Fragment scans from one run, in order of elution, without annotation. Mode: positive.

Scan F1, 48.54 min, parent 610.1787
149.0435:13 221.0824:28 239.0928:14 281.0488:13 285.0073:38 299.0592:19 355.0666:100 400.9814:10 415.0328:8 497.2678:8

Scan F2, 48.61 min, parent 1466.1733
719.6881:4 720.6357:97 721.6241:4 734.6332:16 746.6471:100 747.6454:10 760.6492:20 903.6403:7 929.7205:9 1407.1473:8

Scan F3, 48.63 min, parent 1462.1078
716.6694:21 718.6614:90 720.7841:28 732.7682:14 742.6990:20 744.6516:100 746.7086:37 758.7815:20 927.8977:12 1403.2610:14

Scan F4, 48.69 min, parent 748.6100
184.0278:100 185.0160:26 186.0304:10 364.2606:16 385.2955:6 730.5485:3

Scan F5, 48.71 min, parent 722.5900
184.0718:100 185.0753:27 186.0761:11

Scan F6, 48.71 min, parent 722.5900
183.9850:100 184.9775:33 185.9924:13 359.2469:3 364.2102:10 663.4865:14 705.4976:3

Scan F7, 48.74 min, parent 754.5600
361.2977:15 362.2858:26 363.2853:16 365.2790:5 392.3250:65 393.3001:100 394.2892:55 613.6129:60 695.5126:5 736.6128:31

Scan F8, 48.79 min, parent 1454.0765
707.7429:10 720.6472:100 721.5959:20 722.6011:12 733.6417:14 734.6333:72 747.6662:17 748.6545:26 917.5687:11 1395.1267:10

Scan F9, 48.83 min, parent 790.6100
184.0244:84 185.0116:17 186.0138:6 385.2898:2 406.3069:9 605.5848:100 635.5872:4 649.5607:27 731.5283:3 747.5096:7

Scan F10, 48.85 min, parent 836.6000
184.0203:85 184.9465:5 651.5970:100 653.6664:4 776.5946:5 777.5931:13

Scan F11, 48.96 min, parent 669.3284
277.2427:8 295.2686:97 339.9955:31 557.4391:7 613.4805:92 650.6908:2 651.6797:15 652.3430:100

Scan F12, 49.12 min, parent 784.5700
184.0427:100 184.9988:5 600.5990:2 629.6121:20 643.6295:22 724.5650:12 725.5539:13

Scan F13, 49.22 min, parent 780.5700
184.0097:7 387.2906:22 388.2859:43 389.2881:30 392.2900:70 393.2916:100 394.2863:55 419.3044:7 639.5775:40 762.6198:33

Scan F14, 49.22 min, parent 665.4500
184.0715:5 439.2008:4 440.2024:16 441.2053:15 495.2611:15 496.2644:75 497.2674:100 552.3268:25 553.3301:56 609.3910:13

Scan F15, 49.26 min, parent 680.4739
184.0622:19 537.6479:8 538.6542:16 539.5975:46 568.3825:8 623.3534:17 624.5118:100 645.3301:7 662.5069:68 663.3829:61

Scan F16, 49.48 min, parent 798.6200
184.0225:100 185.0183:16 186.0099:3 657.6163:12 739.5446:2 755.6375:4

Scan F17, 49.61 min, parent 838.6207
184.0162:87 184.9057:5 524.4070:3 651.5757:2 652.5409:3 653.6000:100 654.6121:6 655.7041:4 778.5967:16 779.5948:14

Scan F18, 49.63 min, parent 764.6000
184.0408:100 185.0334:28 186.0517:12 378.2781:14 387.3234:5 404.3882:2 623.5535:17 746.6186:3

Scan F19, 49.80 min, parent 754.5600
361.2875:4 362.2827:6 363.2793:4 392.3120:16 393.3029:25 394.2834:14 418.3093:2 613.5852:100 614.3378:4 736.6161:8

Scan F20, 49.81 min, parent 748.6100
184.0348:100 185.0125:23 186.0074:8 364.2440:34 385.2612:13 390.2670:2 607.5939:4 730.5696:7

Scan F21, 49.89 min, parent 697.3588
305.2428:16 323.2776:100 339.9699:21 680.2500:85

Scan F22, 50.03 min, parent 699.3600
305.2635:10 307.2948:5 323.2902:54 324.3864:23 325.3065:33 340.0661:9 341.0269:4 341.9687:11 680.6387:3 682.2521:100

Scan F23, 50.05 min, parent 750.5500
184.0112:7 359.2440:15 361.2559:17 364.2405:100 387.2823:45 390.2863:69 392.2728:48 609.5619:19 707.5447:28 732.5847:34

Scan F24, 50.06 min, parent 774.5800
184.0200:100 184.9975:11 186.0500:3 385.3539:4 390.2867:12 414.3163:3 632.7366:3 633.5990:22 651.6590:4 731.5338:36

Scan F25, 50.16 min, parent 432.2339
209.0181:8 318.9794:10 320.9482:65 322.1029:7 322.9258:48 343.0387:10 344.0821:11 413.4304:7 414.3290:25 415.2682:100

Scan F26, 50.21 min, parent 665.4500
440.2041:5 441.2061:5 495.2606:4 496.2648:19 497.2675:27 551.3239:5 552.3271:45 553.3301:100 608.3871:5 609.3918:27

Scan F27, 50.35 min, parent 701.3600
184.0081:19 323.2771:23 324.2838:38 325.2932:60 326.3104:10 341.9754:15 364.2508:22 365.2489:18 683.6968:32 684.3600:100

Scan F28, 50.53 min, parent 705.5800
184.0108:100 184.9219:5 366.2696:2 564.5578:10 649.4803:39 687.6000:10

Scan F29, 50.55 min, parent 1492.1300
732.6663:60 746.6470:100 747.7079:13 748.6963:13 760.6495:75 772.6894:18 774.6837:13 788.6480:12 971.7355:13 972.7905:14

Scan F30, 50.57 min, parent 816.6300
184.0069:100 185.0028:22 185.9936:6 432.3612:4 631.6239:16 675.6078:3 757.5677:9 773.6232:2

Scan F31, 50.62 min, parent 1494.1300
706.6711:52 732.6483:38 734.6270:88 746.6475:34 747.6370:42 748.7094:26 760.6154:100 761.7687:26 762.6273:64 788.6412:65

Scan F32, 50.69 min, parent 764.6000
124.9987:4 184.0717:100 185.0752:25 186.0759:11

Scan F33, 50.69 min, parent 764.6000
184.0178:100 185.0055:28 186.0397:12 378.2874:4 623.5512:7

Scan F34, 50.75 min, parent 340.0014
95.0933:26 121.1550:20 135.0885:24 247.2213:58 265.2509:96 266.2679:20 276.0603:35 304.3004:41 321.3287:18 322.3109:100

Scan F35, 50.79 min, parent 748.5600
184.0448:58 185.0181:14 186.0667:5 364.2932:11 385.2866:4 605.6434:8 606.6807:13 607.6427:100 730.6001:2

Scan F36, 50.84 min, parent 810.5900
183.9970:100 184.9440:5 625.5247:5 627.5773:15 655.5958:8 669.6230:4 750.5773:8 751.5757:83

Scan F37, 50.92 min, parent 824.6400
184.0143:100 184.9972:11 625.6570:5 639.6218:5 681.6089:7 682.6199:10 683.6545:98 765.6207:4 806.8519:2 807.5527:8

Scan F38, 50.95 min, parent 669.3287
277.2592:9 295.2672:83 339.9957:23 529.3636:4 545.6280:4 557.4380:5 595.4937:4 613.5183:39 651.4142:36 652.3020:100

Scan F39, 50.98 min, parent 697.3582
305.2937:14 323.2785:100 339.9631:19 679.6709:7 680.3608:66

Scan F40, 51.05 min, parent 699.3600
305.3278:12 306.3369:3 307.3175:6 323.3275:57 324.3151:19 325.3481:28 340.0919:6 341.0023:6 341.9910:13 682.2595:100

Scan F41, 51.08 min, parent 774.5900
184.0112:100 184.9851:8 186.0002:2 385.2575:4 390.2604:12 605.5738:3 633.6144:19 731.5063:13 756.5210:3

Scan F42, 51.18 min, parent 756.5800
184.0402:11 363.3016:17 364.2734:37 365.2900:28 392.2992:65 393.3047:100 394.3004:55 615.6077:41 697.5415:17 738.6189:31

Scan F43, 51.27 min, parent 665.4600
440.2024:12 441.2054:13 495.2619:13 496.2649:78 497.2679:100 552.3278:32 553.3307:75 608.3882:7 609.3920:36 665.4518:7

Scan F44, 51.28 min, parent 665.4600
552.3728:5 553.3673:12 608.4818:22 609.4156:100 610.0801:4

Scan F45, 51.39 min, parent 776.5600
184.0183:21 385.2561:37 387.2851:4 390.2667:10 392.2866:100 577.6245:2 591.5721:7 635.6017:7 733.5471:14 758.5688:16

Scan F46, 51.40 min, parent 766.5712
184.0321:41 361.2701:20 378.2763:12 389.3243:5 392.3177:4 406.3253:81 526.3566:4 625.5789:100 707.5685:12 748.6077:14

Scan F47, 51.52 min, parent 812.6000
184.0081:100 184.9538:8 627.5496:96 628.5406:6 714.6165:2 725.5336:3 751.5603:3 752.5672:31 753.5584:14 794.6898:4

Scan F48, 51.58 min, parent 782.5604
184.0398:69 364.2725:3 365.2856:4 392.3355:3 393.2998:4 599.5771:16 627.6200:13 641.6426:36 723.5516:100 764.6680:4

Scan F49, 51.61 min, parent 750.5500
359.2882:13 361.2652:19 364.2588:100 365.2736:6 387.2953:49 390.2798:72 392.3024:45 609.5771:23 707.6462:5 732.5731:34

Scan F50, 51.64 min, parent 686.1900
149.0435:40 221.0824:45 341.0149:47 343.0129:48 355.0668:44 357.0644:51 359.0254:94 360.0258:52 361.0228:100 431.0833:37

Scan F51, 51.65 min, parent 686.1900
341.0036:9 341.9931:5 342.9997:11 355.0674:11 356.0658:7 357.0553:15 429.1052:43 430.1015:35 431.0942:100 447.1115:3

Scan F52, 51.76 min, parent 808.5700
184.0317:100 184.9378:4 391.2784:4 419.2960:2 625.5571:10 639.6193:5 653.6284:3 667.6567:17 749.5887:57 790.7476:3

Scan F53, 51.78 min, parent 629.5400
267.2572:5 271.1908:8 289.2092:7 327.2693:4 341.2980:100 342.2971:41 343.3042:24 345.2762:25 555.5334:4 611.5355:5

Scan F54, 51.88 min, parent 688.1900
149.0437:34 221.0824:26 225.0414:22 343.0127:52 357.0648:47 359.0287:33 360.0261:31 361.0231:100 362.0233:42 363.0212:39

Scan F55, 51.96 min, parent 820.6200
184.0324:100 549.5811:3 552.4706:4 635.7183:5 679.5847:29 760.7391:4 761.6020:25 762.6020:2 802.8535:2 803.6674:4

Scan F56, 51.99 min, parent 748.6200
184.0323:57 185.0340:13 186.0236:5 364.2697:57 385.2843:21 390.2763:4 605.6014:9 606.6002:13 607.6236:100 730.5753:10

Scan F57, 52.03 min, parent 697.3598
305.2813:19 323.2961:100 340.0289:22 641.5546:2 679.4798:9 680.3625:75

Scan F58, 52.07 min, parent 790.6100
184.0235:100 185.0167:24 186.0219:7 406.2842:3 605.5907:85 649.5860:19 731.5422:4 747.6309:3

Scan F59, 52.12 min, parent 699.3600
305.3247:14 323.3005:65 324.3183:23 325.3173:31 339.9966:7 341.0347:6 342.0622:16 643.5965:10 681.3665:30 682.3442:100

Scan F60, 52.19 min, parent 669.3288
277.3310:8 283.2291:5 295.2953:100 340.0023:31 544.6339:6 545.6193:7 613.4940:29 650.7094:31 651.7697:70 652.3929:93

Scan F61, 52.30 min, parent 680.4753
184.0374:4 323.1613:3 500.5025:3 567.3726:6 568.4333:5 623.4031:25 624.4374:100 625.2534:3 662.6226:24 663.5447:14

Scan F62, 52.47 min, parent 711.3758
319.3117:22 337.3094:100 339.9614:23 655.6224:5 694.3096:74

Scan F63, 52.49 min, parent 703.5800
184.0375:100 339.2773:13 340.2807:16 364.2546:60 365.2448:50 365.9019:3 393.3636:2 685.6021:30

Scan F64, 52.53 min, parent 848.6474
183.9990:100 526.3447:3 577.6591:3 663.6984:5 707.6289:85 747.5566:3 788.5915:10 789.5901:6 831.6769:2

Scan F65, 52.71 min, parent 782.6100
184.0288:43 390.3100:22 391.3061:15 392.2978:39 393.2846:56 394.2883:29 599.5361:11 641.6166:100 723.5256:63 764.6382:16

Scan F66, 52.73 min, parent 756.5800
339.2718:7 367.3279:25 390.2830:100 392.2781:6 393.3018:9 394.2961:5 418.2881:43 615.6102:16 697.5309:6 738.6135:22

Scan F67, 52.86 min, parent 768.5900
184.0280:17 392.3033:3 627.5593:100 628.3453:4 709.5616:11 725.5446:3

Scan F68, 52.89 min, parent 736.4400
184.0065:95 184.9875:22 321.9768:23 322.9802:8 361.3663:12 362.3662:33 379.3811:35 380.3731:100 611.6091:7 719.3140:67

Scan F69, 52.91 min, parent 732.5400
184.0667:100 340.3163:7 364.2880:14 365.2794:20 366.2771:12 392.3136:17 393.2992:28 394.3058:17 591.6066:15 714.6256:15

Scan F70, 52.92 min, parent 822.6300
184.0184:100 184.9906:2 526.3392:5 554.3787:2 681.6220:91 762.5828:3 763.5750:17

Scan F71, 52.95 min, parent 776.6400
184.0125:100 185.0167:22 186.0265:8 385.2863:32 387.3040:4 390.2634:12 392.2789:87 591.5489:8 733.6422:6 758.6114:16

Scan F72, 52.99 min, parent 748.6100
184.0334:100 185.0131:14 186.0089:4 364.2568:34 385.2686:13 390.2726:2 605.5890:3 606.6227:4 607.5999:29 730.5616:7

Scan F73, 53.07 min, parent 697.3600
305.2732:18 323.2899:100 340.0667:24 641.5050:12 678.8049:2 680.3430:91

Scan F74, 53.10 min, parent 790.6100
184.0231:54 185.0011:14 185.9922:5 605.5751:100 606.3087:4 649.5189:12 731.5140:3 747.5718:3

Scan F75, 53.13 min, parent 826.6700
184.0164:39 185.0773:6 627.5714:100 641.5812:4 646.7059:5 685.7053:17 767.5420:10 783.5837:14 784.5046:6 808.7024:28

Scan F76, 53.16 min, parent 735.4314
184.0398:59 184.9651:7 322.0108:25 361.3689:35 379.3661:100 718.3396:49

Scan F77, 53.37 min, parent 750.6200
124.9988:4 184.0718:100 185.0754:26 186.0760:10

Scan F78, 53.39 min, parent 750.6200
184.0268:100 185.0114:31 186.0134:12 361.2520:19 364.2433:95 387.2840:43 390.2740:71 392.2742:31 609.5533:18 732.5781:31

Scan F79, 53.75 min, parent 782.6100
184.0292:19 390.2693:15 420.3309:22 421.3256:38 422.3305:22 602.6097:100 620.6349:45 641.5989:41 723.5334:40 764.6227:14

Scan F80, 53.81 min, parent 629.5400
295.1925:17 313.2292:49 341.2669:58 342.2865:27 343.2824:15 345.2675:16 387.2776:69 389.2972:79 611.5532:100 612.6026:20

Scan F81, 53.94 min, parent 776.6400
184.0262:100 185.0165:25 186.0161:9 385.2611:16 390.2787:8 392.2717:45 591.5620:4 635.5677:4 652.6370:18 758.5682:9

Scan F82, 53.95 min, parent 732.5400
184.0165:38 339.2596:3 340.2626:4 341.2791:2 392.2874:10 393.2869:17 394.2656:11 591.5887:100 592.2808:4 714.5724:6

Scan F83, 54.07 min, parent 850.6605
184.0238:100 551.6477:3 577.6168:2 651.5844:8 709.6542:16 782.6967:3 790.7270:3 791.6337:3 792.6025:5

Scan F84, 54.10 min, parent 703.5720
183.9984:100 339.2662:9 340.2622:11 364.2437:43 365.2466:38 685.5610:26 686.3237:3

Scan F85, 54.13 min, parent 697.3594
305.2945:15 323.3253:100 340.0014:23 641.6221:4 679.0266:3 680.2922:85

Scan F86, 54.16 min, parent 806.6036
184.0095:10 361.2661:2 387.2841:37 392.2814:5 420.3035:100 420.9488:5 446.3142:16 665.6120:13 747.5195:2 788.6151:16

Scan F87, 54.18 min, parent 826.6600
184.0144:100 184.9772:11 627.5869:88 641.6567:3 685.7214:11 767.6125:8 768.6125:3 783.5328:3 808.6352:6 826.6543:5

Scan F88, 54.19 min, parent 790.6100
184.0517:41 185.0301:9 186.0358:4 605.5754:100 606.2457:4 649.5767:12 731.5765:4 747.5922:3

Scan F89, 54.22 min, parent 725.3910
333.3091:9 334.3422:25 340.0252:21 351.3806:41 352.3585:100 364.2677:22 365.2622:8 585.5740:9 708.7368:16 709.4028:77

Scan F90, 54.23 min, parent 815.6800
184.0420:100 185.0353:20 186.0158:5 630.6816:11 756.5823:2 796.7555:6 797.7508:21

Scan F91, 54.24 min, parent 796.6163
184.0011:84 185.0050:3 613.6078:3 615.6432:2 616.6206:4 655.5976:61 656.2309:2 736.6516:7 737.5919:100

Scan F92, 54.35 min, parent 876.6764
184.0019:100 577.5429:22 603.5400:8 691.7365:7 734.7628:3 735.6480:37 745.7111:5 817.7147:2 858.7120:5 859.7316:4

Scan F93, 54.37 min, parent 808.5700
184.0131:31 420.3182:6 421.3258:8 616.7086:6 628.6296:100 629.2866:5 630.6578:11 646.6463:44 667.6368:75 749.5587:18

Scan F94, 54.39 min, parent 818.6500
184.0077:100 184.9897:20 185.9900:4 434.4197:4 633.6215:26 677.6258:8 759.5718:17 775.5162:3 800.8674:7 801.5046:16

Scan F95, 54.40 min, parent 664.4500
551.3791:3 552.3472:14 607.5302:13 608.4263:100 609.1374:4 629.5785:2 646.6373:3

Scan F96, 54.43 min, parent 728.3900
334.3294:19 341.9794:15 351.3602:31 352.3368:100 353.3492:22 354.3571:19 390.2642:39 392.2705:31 710.5007:22 711.3753:94

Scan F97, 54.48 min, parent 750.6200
184.0107:100 185.0124:30 361.2563:16 364.2405:76 387.2700:37 390.2515:61 392.2324:24 609.5605:13 626.6168:25 732.5604:24

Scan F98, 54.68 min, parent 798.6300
184.0319:100 184.9441:7 459.2847:10 460.2499:8 613.6019:9 657.6406:57 738.6360:12 739.5768:41 755.5739:17 763.4715:9

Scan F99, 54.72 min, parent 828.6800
184.0092:15 185.0039:2 629.5748:13 643.6860:3 666.6753:100 687.6614:10 769.5558:5 785.5976:6 786.6389:2 810.6691:4

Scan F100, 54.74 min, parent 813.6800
184.0102:100 628.5810:13 795.7165:22

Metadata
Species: Homo sapiens
Instrument: LTQ Orbitrap Velos
Preparation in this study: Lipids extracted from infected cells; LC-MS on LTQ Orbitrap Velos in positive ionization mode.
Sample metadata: material: cells; treatment: icSARS-CoV delta ORF6 mutant infection; strain: 2B4; method: lipidomics, positive ionization, LTQ Orbitrap Velos; time: 24 h post-infection; dose: MOI 5
Data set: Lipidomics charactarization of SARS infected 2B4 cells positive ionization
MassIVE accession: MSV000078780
